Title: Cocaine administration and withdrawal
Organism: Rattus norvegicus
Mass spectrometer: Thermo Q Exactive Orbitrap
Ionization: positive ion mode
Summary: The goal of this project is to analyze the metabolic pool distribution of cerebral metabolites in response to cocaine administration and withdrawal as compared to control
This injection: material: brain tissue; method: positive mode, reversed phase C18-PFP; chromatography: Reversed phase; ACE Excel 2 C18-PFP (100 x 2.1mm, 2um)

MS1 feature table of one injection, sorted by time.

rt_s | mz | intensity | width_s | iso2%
352 | 698.5 | 2.9e4 | 7 | -
352 | 579.5 | 2.5e4 | 7 | -
352 | 355.3 | 7.1e4 | 3 | -
352 | 716.4 | 6.8e4 | 5 | -
352 | 695.6 | 6.5e4 | 5 | -
352 | 593.4 | 4.9e4 | 7 | -
352 | 907.9 | 3.6e4 | 3 | -
352 | 786.7 | 3.4e4 | 6 | -
352 | 809.6 | 3.3e4 | 7 | -
352 | 873.5 | 3.2e4 | 5 | -
352 | 803.6 | 3.0e4 | 5 | -
352 | 684.4 | 2.9e4 | 7 | -
352 | 758.8 | 2.7e4 | 4 | -
352 | 925.7 | 2.7e4 | 8 | -
352 | 731.3 | 2.7e4 | 4 | -
352 | 535.5 | 2.5e4 | 2 | -
353 | 609.4 | 7.9e4 | 17 | -
353 | 977.9 | 7.7e4 | 2 | -
353 | 826.8 | 7.5e4 | 4 | -
353 | 613.6 | 7.1e4 | 5 | -
353 | 696.5 | 7.1e4 | 4 | -
353 | 368.7 | 6.3e4 | 4 | -
353 | 615.4 | 5.0e4 | 4 | -
353 | 780.5 | 4.9e4 | 4 | -
353 | 641.2 | 4.7e4 | 8 | -
353 | 885.3 | 4.7e4 | 4 | -
353 | 372.2 | 4.6e4 | 6 | -
353 | 882.1 | 4.3e4 | 5 | -
353 | 851.7 | 4.2e4 | 4 | -
353 | 939.6 | 4.1e4 | 3 | -
353 | 735.5 | 3.9e4 | 5 | -
353 | 729.5 | 3.5e4 | 3 | -
353 | 864.7 | 3.3e4 | 11 | -
353 | 974.1 | 3.2e4 | 3 | -
353 | 827.8 | 2.9e4 | 5 | -
353 | 399.4 | 2.9e4 | 6 | -
353 | 585.6 | 2.9e4 | 3 | -
353 | 492.4 | 2.9e4 | 3 | -
353 | 664.8 | 2.6e4 | 3 | -
353 | 587.5 | 2.5e4 | 5 | -
353 | 610.3 | 8.4e4 | 9 | -
353 | 607.6 | 5.5e4 | 14 | -
353 | 373.1 | 4.8e4 | 4 | -
353 | 390.4 | 4.4e4 | 3 | -
353 | 623.3 | 4.0e4 | 3 | -
353 | 906.2 | 3.7e4 | 8 | -
353 | 645.4 | 3.1e4 | 8 | -
353 | 617.6 | 2.6e4 | 4 | -
353 | 973.0 | 2.5e4 | 4 | -
354 | 931.9 | 6.9e4 | 3 | -
354 | 603.4 | 5.3e4 | 3 | -
354 | 384.4 | 4.5e4 | 1 | -
354 | 620.5 | 4.5e4 | 5 | -
354 | 407.5 | 3.5e4 | 5 | -
354 | 624.2 | 3.5e4 | 5 | -
354 | 664.1 | 3.4e4 | 6 | -
354 | 937.6 | 2.7e4 | 6 | -
354 | 493.7 | 2.5e4 | 5 | -
354 | 875.7 | 4.7e4 | 6 | -
354 | 283.2 | 4.4e4 | 3 | -
354 | 829.2 | 4.2e4 | 2 | -
354 | 869.9 | 4.2e4 | 6 | -
354 | 926.7 | 3.2e4 | 6 | -
354 | 948.6 | 3.1e4 | 2 | -
354 | 737.5 | 3.1e4 | 6 | -
354 | 751.6 | 3.0e4 | 2 | -
354 | 750.5 | 2.7e4 | 2 | -
354 | 904.4 | 2.7e4 | 4 | -
354 | 947.8 | 2.7e4 | 2 | -
354 | 770.6 | 2.6e4 | 4 | -
354 | 738.1 | 8.3e4 | 1 | -
354 | 848.5 | 4.6e4 | 10 | -
354 | 387.3 | 4.3e4 | 7 | -
354 | 945.5 | 3.0e4 | 1 | -
354 | 763.3 | 2.9e4 | 3 | -
355 | 96.0 | 6.1e4 | 4 | -
356 | 606.2 | 3.6e4 | 4 | -
356 | 404.2 | 3.2e4 | 3 | -
356 | 196.1 | 2.9e4 | 4 | -
356 | 608.4 | 8.9e4 | 5 | -
356 | 164.9 | 6.0e4 | 5 | -
356 | 274.3 | 2.8e4 | 2 | -
356 | 248.2 | 2.4e4 | 3 | -
357 | 846.4 | 8.2e4 | 17 | -
357 | 336.3 | 2.5e4 | 3 | -
357 | 164.2 | 2.5e4 | 4 | -
358 | 882.5 | 5.0e4 | 4 | -
358 | 452.6 | 3.3e4 | 3 | -
359 | 495.6 | 8.6e4 | 3 | -
359 | 827.7 | 7.9e4 | 3 | -
359 | 825.6 | 4.9e4 | 3 | -
359 | 459.3 | 4.8e4 | 3 | -
359 | 529.9 | 3.5e4 | 2 | -
359 | 800.6 | 3.2e4 | 4 | -
359 | 485.1 | 3.2e4 | 4 | -
359 | 746.8 | 2.5e4 | 5 | -
359 | 185.1 | 1.2e5 | 3 | -
359 | 826.3 | 1.0e5 | 2 | -
359 | 439.5 | 9.4e4 | 3 | -
359 | 265.0 | 9.0e4 | 3 | -
